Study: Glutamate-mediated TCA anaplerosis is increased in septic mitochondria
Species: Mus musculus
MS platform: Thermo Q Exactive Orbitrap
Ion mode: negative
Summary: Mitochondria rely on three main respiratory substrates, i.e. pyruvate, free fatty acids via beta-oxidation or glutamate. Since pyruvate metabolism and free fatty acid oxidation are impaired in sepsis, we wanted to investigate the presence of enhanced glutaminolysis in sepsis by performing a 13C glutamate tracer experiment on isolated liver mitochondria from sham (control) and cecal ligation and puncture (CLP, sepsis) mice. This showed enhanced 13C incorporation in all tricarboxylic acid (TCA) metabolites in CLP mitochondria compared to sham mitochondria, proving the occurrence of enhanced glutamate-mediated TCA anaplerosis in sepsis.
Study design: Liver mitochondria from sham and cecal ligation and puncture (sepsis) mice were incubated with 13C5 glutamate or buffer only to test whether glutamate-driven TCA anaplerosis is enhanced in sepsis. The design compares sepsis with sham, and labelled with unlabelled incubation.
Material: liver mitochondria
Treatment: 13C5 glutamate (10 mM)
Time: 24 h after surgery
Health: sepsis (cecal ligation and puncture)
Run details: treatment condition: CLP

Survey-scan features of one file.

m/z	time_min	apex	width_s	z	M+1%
213.114	23.73	2.8e5	6	-	-
87.045	23.74	5.3e6	2	-	-
200.130	23.74	3.9e5	14	-	-
168.990	23.75	3.0e6	11	-	-
353.282	23.76	1.9e6	9	1	22
127.077	23.79	2.5e5	14	-	-
270.172	23.79	2.5e5	13	-	-
201.114	23.80	8.7e5	25	1	10
245.140	23.80	5.2e5	13	1	16
128.108	23.82	4.5e6	2	-	-
226.139	23.85	5.7e5	4	-	-
566.455	23.86	4.7e5	8	1	39
388.271	23.86	2.4e5	8	-	-
436.221	23.87	3.9e5	8	1	20
386.256	23.87	2.4e5	8	1	29
475.280	23.88	1.1e6	5	1	26
170.119	23.88	8.3e5	9	1	12
453.298	23.88	8.3e5	5	1	20
408.238	23.88	5.0e5	9	1	27
227.143	23.88	4.9e5	6	1	10
688.429	23.88	2.4e5	6	1	53
390.152	23.89	1.2e6	9	1	15
311.123	23.89	3.1e5	8	1	14
352.175	23.89	2.4e5	9	1	22
472.156	23.89	2.3e5	9	-	-
139.077	23.90	4.6e6	3	-	-
254.140	23.90	3.4e5	9	-	-
296.188	23.90	2.7e5	6	-	-
299.027	23.94	3.0e5	9	-	-
226.150	23.95	2.7e5	5	-	-
281.188	23.98	2.2e5	8	-	-
197.119	24.00	2.7e5	8	-	-
97.066	24.01	3.2e5	13	-	-
71.050	24.01	2.8e5	13	-	-
213.141	24.01	2.6e5	15	-	-
213.139	24.02	2.2e5	15	-	-
293.138	24.03	7.1e5	13	-	-
211.129	24.04	2.6e5	10	-	-
111.082	24.04	2.2e5	33	-	-
194.156	24.08	7.6e5	9	1	12
342.229	24.08	5.5e5	8	1	22
318.185	24.08	2.9e5	9	1	18
212.138	24.09	4.9e6	15	-	-
85.030	24.09	2.4e6	15	1	5
211.130	24.09	2.5e5	13	-	-
241.106	24.11	2.4e6	48	-	-
230.987	24.16	2.4e5	5	-	-
185.119	24.17	6.4e5	12	1	11
215.129	24.19	7.9e5	6	1	13
276.128	24.20	2.2e5	7	-	-
196.098	24.25	1.4e6	9	1	10
243.172	24.28	9.1e5	12	1	12
399.324	24.31	3.9e6	16	1	24
200.166	24.31	3.7e5	9	1	16
288.182	24.31	4.0e6	9	1	16
339.302	24.31	3.9e6	16	1	20
266.177	24.31	1.7e6	9	1	17
122.025	24.31	8.0e5	437	-	-
375.279	24.31	7.8e5	12	1	22
353.282	24.31	7.6e5	9	1	25
282.172	24.31	2.7e5	9	-	-
499.413	24.32	4.3e5	14	1	29
249.125	24.32	3.9e5	6	-	-
207.151	24.32	3.8e5	10	1	13
231.115	24.32	3.7e5	7	1	11
264.138	24.32	3.4e5	9	1	16
443.350	24.32	2.3e5	12	-	-
343.261	24.36	1.9e6	11	1	20
283.240	24.36	6.3e5	10	1	19
212.166	24.38	9.0e5	10	1	13
221.083	24.38	3.0e5	12	-	-
295.240	24.38	2.5e5	12	-	-
227.130	24.40	1.0e6	7	1	12
355.261	24.40	8.4e5	11	1	21
215.129	24.40	7.9e5	8	1	14
237.111	24.40	2.3e5	7	-	-
214.145	24.42	2.1e5	19	-	-
140.108	24.44	2.9e5	37	-	-
300.255	24.45	2.4e6	10	1	18
358.261	24.45	4.3e5	8	1	21
139.077	24.46	5.3e6	5	-	-
87.009	24.46	3.5e5	186	-	-
345.016	24.50	4.8e5	106	1	11
216.161	24.52	1.6e6	14	1	11
230.177	24.53	4.6e5	13	-	-
181.010	24.55	2.4e5	58	-	-
103.040	24.56	3.8e6	263	-	-
217.145	24.56	7.8e5	8	1	13
113.022	24.57	4.3e5	65	-	-
206.119	24.57	2.7e5	11	-	-
242.177	24.59	1.2e6	8	1	13
170.155	24.62	9.9e5	8	1	10
129.092	24.62	6.0e5	8	1	8
513.429	24.62	2.2e5	9	1	39
324.144	24.63	8.2e5	8	1	16
208.135	24.63	7.6e5	11	1	17
366.264	24.64	3.7e6	8	1	19
240.161	24.64	1.1e6	8	1	14
569.528	24.64	2.9e5	7	1	39
448.267	24.65	8.4e5	9	1	21
446.387	24.65	2.5e5	8	1	26
591.509	24.65	2.3e5	6	1	38
466.353	24.65	2.2e5	7	-	-
144.103	24.67	4.6e5	14	-	-
494.335	24.67	4.4e5	8	-	-
297.219	24.69	3.8e5	9	-	-
241.156	24.71	4.2e5	8	1	11
353.282	24.72	9.4e5	9	1	21
139.077	24.74	4.5e6	13	-	-
300.255	24.74	2.7e6	9	1	16
169.124	24.74	3.6e5	9	1	12
87.045	24.75	5.4e6	3	-	-
142.124	24.75	1.4e6	9	1	8
274.203	24.75	1.2e6	9	1	15
223.096	24.75	6.5e5	8	1	11
244.156	24.75	4.8e5	18	1	15
223.146	24.75	4.6e5	7	1	15
428.315	24.75	2.3e5	9	1	26
155.119	24.75	2.2e5	12	-	-
223.021	24.81	2.2e6	173	-	-
298.203	24.82	5.0e5	8	1	15
228.161	24.84	8.6e5	7	1	13
185.130	24.84	5.0e5	8	1	12
263.013	24.84	4.2e5	93	-	-
170.119	24.88	5.0e6	2	-	-
173.119	24.88	2.2e5	6	-	-
490.241	24.89	2.4e5	14	1	30
274.104	24.89	3.6e5	14	-	-
386.256	24.89	2.9e5	8	-	-
430.145	24.89	2.5e5	15	-	-
390.152	24.90	3.9e6	13	1	18
408.238	24.90	1.2e6	10	1	23
249.033	24.90	8.9e5	5	1	12
376.136	24.90	2.6e5	14	-	-
557.284	24.91	2.0e6	7	-	-
155.033	24.91	8.0e5	10	-	-
352.175	24.91	7.9e5	9	1	18
566.455	24.91	4.7e5	9	1	43
573.278	24.91	3.8e5	6	1	28
286.101	24.91	2.1e5	6	-	-
724.412	24.92	4.9e6	5	1	35
240.161	24.92	2.3e6	2	-	-
973.540	24.92	1.3e6	6	1	53
213.079	24.92	9.8e5	737	-	-
311.123	24.92	6.7e5	7	1	11
266.177	24.92	5.8e5	13	-	-
322.164	24.92	5.3e5	9	1	15
346.095	24.92	3.6e5	10	-	-
262.122	24.92	3.4e5	7	-	-
806.414	24.92	2.7e5	6	1	39
388.271	24.92	2.2e5	6	-	-
99.009	24.92	2.1e5	51	-	-
182.155	24.93	1.4e6	7	1	14
436.221	24.93	1.1e6	8	1	20
294.133	24.93	8.4e5	10	-	-
126.129	24.93	6.8e5	7	1	15
227.143	24.93	5.4e5	7	1	12
284.104	24.93	5.3e5	7	-	-
639.286	24.93	2.5e5	8	1	37
264.161	24.93	2.4e5	6	-	-
558.287	24.94	5.7e5	7	1	19
128.108	24.95	1.0e6	5	1	9
210.142	24.95	6.8e5	5	-	-
124.041	24.96	7.6e5	3	-	-
437.303	24.97	1.5e6	6	1	26
472.156	24.97	6.5e5	14	-	-
240.161	24.98	4.3e6	5	1	16
210.146	24.98	3.3e6	8	-	-
210.145	24.98	2.7e6	3	-	-
210.155	24.98	1.7e6	5	-	-
210.140	24.98	4.9e5	3	-	-
258.172	24.98	3.7e5	7	1	22
246.127	24.98	3.6e5	11	-	-
209.266	24.98	2.5e5	5	-	-
296.188	24.99	2.8e5	8	-	-
211.148	25.01	1.2e6	9	-	-
269.089	25.01	1.1e6	68	-	-
209.068	25.01	9.0e5	69	1	19
211.159	25.01	2.5e5	7	-	-
166.087	25.01	2.4e5	9	-	-
292.154	25.02	1.5e6	9	1	16
282.172	25.02	7.4e5	14	1	16
200.130	25.02	6.3e5	7	-	-
199.134	25.03	1.5e6	10	1	14
244.156	25.03	5.5e5	7	-	-
152.072	25.03	4.8e5	9	1	19
211.041	25.03	2.5e5	7	-	-
209.265	25.03	2.3e5	9	-	-
223.021	25.07	1.9e6	2	-	-
87.045	25.09	5.3e6	2	-	-
366.263	25.09	3.4e5	24	1	23
87.045	25.12	5.0e6	3	-	-
574.388	25.18	2.2e5	5	1	26
347.235	25.19	1.3e6	8	1	20
236.097	25.20	4.9e6	6	1	10
318.100	25.20	2.2e5	6	-	-
156.103	25.22	3.8e6	4	-	-
312.182	25.22	4.8e5	8	-	-
87.045	25.24	5.4e6	6	-	-
142.124	25.25	1.2e6	8	-	-
